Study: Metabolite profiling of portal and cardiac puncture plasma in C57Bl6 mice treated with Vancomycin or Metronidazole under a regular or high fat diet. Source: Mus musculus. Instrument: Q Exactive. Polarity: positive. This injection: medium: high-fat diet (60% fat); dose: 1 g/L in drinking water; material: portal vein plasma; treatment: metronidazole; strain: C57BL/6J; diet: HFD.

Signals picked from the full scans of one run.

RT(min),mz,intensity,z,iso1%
6.91,139.122,3.0e5,1,11
6.91,226.950,3.7e5,-,-
6.92,101.070,9.2e5,-,-
6.92,75.099,7.5e5,-,-
6.92,124.086,3.5e5,-,-
6.92,146.164,3.3e5,1,9
6.92,173.200,3.0e5,-,-
6.92,240.179,1.8e5,1,15
6.92,128.081,1.0e6,1,6
6.92,72.080,3.8e5,-,-
6.92,173.077,3.8e5,1,8
6.92,286.221,3.6e5,1,14
6.93,102.127,2.8e6,1,8
6.94,165.054,2.4e6,-,-
6.94,155.009,4.8e5,-,-
6.94,158.153,4.2e5,1,7
6.94,132.101,2.3e5,-,-
6.94,294.030,1.9e5,-,-
6.94,347.296,4.8e5,1,20
6.94,154.122,2.2e5,-,-
6.95,274.095,2.1e5,-,-
6.95,126.054,1.9e5,-,-
6.95,130.108,2.8e5,-,-
6.96,226.043,1.6e6,-,-
6.96,239.147,2.8e5,-,-
6.96,147.043,2.8e5,-,-
6.96,187.021,1.8e5,-,-
6.97,365.276,7.6e5,-,-
6.97,608.381,4.0e5,-,-
6.97,183.077,1.9e5,-,-
6.97,123.043,5.3e5,-,-
6.97,429.098,2.1e5,-,-
6.98,154.122,4.1e5,-,-
6.98,119.048,2.7e5,-,-
6.98,100.075,2.5e5,-,-
6.98,227.047,2.0e5,-,-
6.98,150.127,1.8e6,1,12
6.98,613.335,2.3e5,-,-
6.98,362.017,2.1e5,-,-
6.98,396.184,2.0e5,-,-
6.98,209.104,3.4e5,-,-
6.99,194.127,7.0e5,-,-
6.99,261.129,2.2e5,-,-
6.99,235.159,2.1e5,-,-
6.99,692.400,8.5e5,-,-
6.99,697.355,5.5e5,1,35
6.99,346.704,2.0e5,-,-
7.00,640.011,2.0e5,-,-
7.00,234.156,1.2e6,-,-
7.00,229.201,2.5e5,-,-
7.00,87.055,2.4e5,-,-
7.00,391.281,2.3e5,-,-
7.01,185.164,6.9e5,-,-
7.01,693.402,2.8e5,1,45
7.01,355.217,4.0e5,-,-
7.02,195.122,5.4e5,-,-
7.02,145.169,2.8e5,-,-
7.02,102.127,2.7e6,-,-
7.02,132.101,1.6e6,-,-
7.02,217.103,3.5e5,1,13
7.03,117.138,1.7e5,-,-
7.03,158.963,2.2e5,-,-
7.04,226.950,5.4e5,-,-
7.04,173.077,4.5e5,-,-
7.04,116.081,7.6e5,1,5
7.04,143.153,5.0e5,-,-
7.05,160.107,6.6e5,1,7
7.05,90.091,3.6e5,-,-
7.06,130.086,4.9e5,-,-
7.06,103.130,1.9e5,-,-
7.06,146.979,2.2e5,-,-
7.07,176.065,2.9e6,-,-
7.07,192.158,7.7e5,1,9
7.07,130.086,5.5e5,-,-
7.07,780.544,2.1e5,1,47
7.08,237.085,5.4e5,-,-
7.08,312.038,3.8e5,-,-
7.09,87.099,9.8e5,-,-
7.09,482.216,2.5e5,1,23
7.09,329.140,4.5e5,1,18
7.09,244.051,2.2e5,-,-
7.10,133.098,3.6e5,-,-
7.10,397.127,2.5e5,-,-
7.11,118.097,2.4e5,-,-
7.11,135.101,2.4e5,-,-
7.11,173.127,2.4e5,-,-
7.11,116.143,2.4e5,-,-
7.12,75.099,1.1e6,-,-
7.13,140.999,2.8e5,-,-
7.13,214.084,2.5e5,-,-
7.13,133.031,1.0e6,-,-
7.14,797.646,2.2e5,1,57
7.14,104.052,7.0e5,-,-
7.15,102.127,2.5e6,-,-
7.15,75.099,1.4e6,-,-
7.15,166.052,1.0e6,-,-
7.15,170.024,3.6e5,-,-
7.15,799.661,1.2e6,-,-
7.15,783.630,1.1e6,1,51
7.15,652.406,3.2e5,1,32
7.15,87.292,2.0e5,-,-
7.16,130.086,7.5e5,1,7
7.16,189.086,6.3e5,1,8
7.16,211.068,1.9e5,-,-
7.16,102.127,2.3e6,-,-
7.17,194.021,1.4e6,1,6
7.17,736.426,6.5e5,1,38
7.17,368.717,2.6e5,2,44
7.17,104.052,1.5e6,1,4
7.17,166.052,1.2e6,-,-
7.17,377.230,9.2e5,2,36
7.17,151.057,1.7e5,-,-
7.18,781.612,3.6e5,-,-
7.18,779.597,2.6e5,1,48
7.18,302.194,2.6e5,1,18
7.18,344.226,1.8e5,1,20
7.19,102.127,2.3e6,-,-
7.19,757.614,1.8e6,1,51
7.19,771.630,3.9e5,1,54
7.19,188.034,3.0e5,-,-
7.20,773.646,1.1e6,1,47
7.20,133.031,2.9e6,-,-
7.21,759.630,2.7e6,1,48
7.21,273.088,6.3e5,1,14
7.21,134.105,1.8e5,-,-
7.21,147.076,3.0e5,-,-
7.21,746.620,1.9e5,-,-
7.21,177.068,2.1e5,-,-
7.22,727.562,4.2e5,1,48
7.22,192.158,2.2e5,-,-
7.22,329.140,3.9e5,1,15
7.22,482.216,1.8e5,1,35
7.23,745.615,3.9e5,-,-
7.23,397.127,1.9e5,-,-
7.23,244.051,1.9e5,-,-
7.23,312.038,2.6e5,1,15
7.24,729.584,2.1e6,1,41
7.24,751.565,3.1e5,1,53
7.24,754.584,2.2e5,-,-
7.24,165.113,1.8e5,-,-
7.24,102.127,2.2e6,-,-
7.25,123.091,6.9e5,-,-
7.25,753.580,4.3e5,-,-
7.25,78.171,1.9e5,-,-
7.26,102.127,2.3e6,-,-
7.26,718.588,2.0e5,1,29
7.27,123.091,8.6e5,1,9
7.27,78.172,4.0e5,-,-
7.28,717.584,4.7e5,-,-
7.28,240.179,2.0e5,1,15
7.29,114.091,5.7e5,-,-
7.29,78.284,4.5e5,-,-
7.29,78.283,2.9e5,-,-
7.29,78.171,7.0e5,-,-
7.30,726.052,3.0e5,1,16
7.30,443.295,2.0e5,1,28
7.30,741.523,2.0e5,-,-
7.30,236.163,2.0e5,1,22
7.30,78.173,1.1e6,-,-
7.30,184.072,8.6e5,1,6
7.30,78.172,7.7e5,-,-
7.30,78.284,4.6e5,-,-
7.32,343.283,2.3e5,-,-
7.32,357.233,2.0e5,2,40
7.32,77.949,1.8e5,-,-
7.32,116.106,1.7e6,1,5
7.33,719.564,2.7e5,-,-
7.33,780.451,2.8e5,1,38
7.33,390.730,1.9e5,2,33
7.33,689.553,2.3e6,1,42
7.33,399.243,1.1e6,2,39
7.34,102.127,2.3e6,-,-
7.35,675.537,4.8e5,1,43
7.35,793.536,7.4e5,1,42
7.35,791.521,2.6e5,1,43
7.35,401.721,2.2e5,-,-
7.36,723.534,1.3e6,1,48
7.36,779.521,2.8e5,-,-
7.36,785.406,2.1e5,-,-
7.36,102.127,2.6e6,-,-
7.36,711.534,1.6e6,1,38
7.37,697.519,9.9e5,1,45
7.37,232.113,2.3e5,-,-
7.37,765.505,2.2e5,1,78
7.38,90.973,8.6e5,-,-
7.38,85.648,2.8e5,-,-
7.38,157.083,2.1e5,-,-
7.39,736.850,2.1e6,-,-
7.39,771.846,1.2e6,1,33
7.39,135.002,7.9e5,-,-
7.39,296.941,4.6e5,-,-
7.39,70.540,4.2e5,-,-
7.39,78.094,3.8e5,-,-
7.39,158.969,3.7e5,-,-
7.39,270.975,3.4e5,-,-
7.39,90.971,2.4e5,-,-
7.39,78.092,2.0e5,-,-
7.39,226.962,2.0e6,-,-
7.39,91.979,1.4e6,-,-
7.39,226.959,1.2e6,-,-
